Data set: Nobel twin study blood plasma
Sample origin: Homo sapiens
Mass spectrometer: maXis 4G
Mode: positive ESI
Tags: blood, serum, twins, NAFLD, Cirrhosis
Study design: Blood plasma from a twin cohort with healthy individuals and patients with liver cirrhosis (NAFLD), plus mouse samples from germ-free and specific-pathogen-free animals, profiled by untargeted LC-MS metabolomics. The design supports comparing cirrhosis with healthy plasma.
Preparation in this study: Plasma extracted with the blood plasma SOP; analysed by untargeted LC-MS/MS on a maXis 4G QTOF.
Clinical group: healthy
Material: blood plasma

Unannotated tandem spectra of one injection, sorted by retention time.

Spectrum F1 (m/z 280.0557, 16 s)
82.934 4
86.085 15
96.912 5
98.905 8
104.094 54
160.015 7
162.030 17
164.010 8
164.896 5
176.041 4
176.973 5
187.034 4
220.990 100
280.057 87

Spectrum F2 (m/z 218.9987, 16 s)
80.936 20
82.934 69
90.965 46
104.094 100
104.976 6
150.952 6
156.962 5
160.014 36
160.049 5
162.033 23
163.011 5
173.991 8
177.014 6
177.039 22

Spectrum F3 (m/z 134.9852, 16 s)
75.874 2
86.083 2
117.055 2
134.986 100

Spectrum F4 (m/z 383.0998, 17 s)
80.944 25
82.942 8
134.997 5
150.007 5
196.858 13
198.856 11
203.046 100
204.049 8
206.885 15
208.883 7
210.042 18
254.813 8
256.810 6
264.840 6

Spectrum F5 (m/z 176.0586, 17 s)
113.083 2
114.097 4
114.888 2
115.030 4
115.083 3
116.066 15
116.088 2
130.091 5
147.023 2
157.100 5
158.024 2
158.089 3
159.069 2
176.058 100

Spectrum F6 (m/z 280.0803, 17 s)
86.092 10
90.973 6
96.917 2
98.914 5
104.103 33
160.029 4
162.044 14
164.023 8
176.057 13
177.059 2
221.010 70
222.011 6
262.122 5
280.082 100

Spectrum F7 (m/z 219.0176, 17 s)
80.946 13
82.941 100
88.036 9
90.972 93
104.102 74
129.034 10
150.014 10
159.047 9
160.027 47
161.031 9
162.043 84
174.006 14
177.053 18
219.015 15

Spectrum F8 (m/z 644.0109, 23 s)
135.002 8
164.029 3
175.119 5
176.066 23
192.039 5
194.019 4
203.055 8
210.052 5
214.011 3
221.023 3
226.049 6
280.096 8
338.113 3
644.012 100

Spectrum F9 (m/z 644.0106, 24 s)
80.948 3
135.002 3
164.921 6
176.066 12
180.896 2
192.034 4
203.049 8
204.050 4
210.052 3
226.045 3
233.098 3
280.093 2
349.947 3
644.012 100

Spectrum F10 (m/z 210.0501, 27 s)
80.947 17
86.096 5
87.045 4
90.978 7
132.103 27
133.030 9
149.021 18
164.091 7
170.043 8
174.016 15
187.007 5
192.063 7
193.070 6
210.051 100

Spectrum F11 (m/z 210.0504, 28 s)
80.947 26
85.028 9
86.098 6
116.963 5
120.061 6
132.104 12
133.032 5
136.076 6
152.036 8
154.079 5
163.035 5
174.054 6
192.067 8
210.053 100

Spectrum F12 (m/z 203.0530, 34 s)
117.063 2
118.065 12
130.065 4
132.080 4
136.953 4
142.064 3
143.075 3
144.081 8
146.060 18
159.092 7
188.071 100
203.055 72
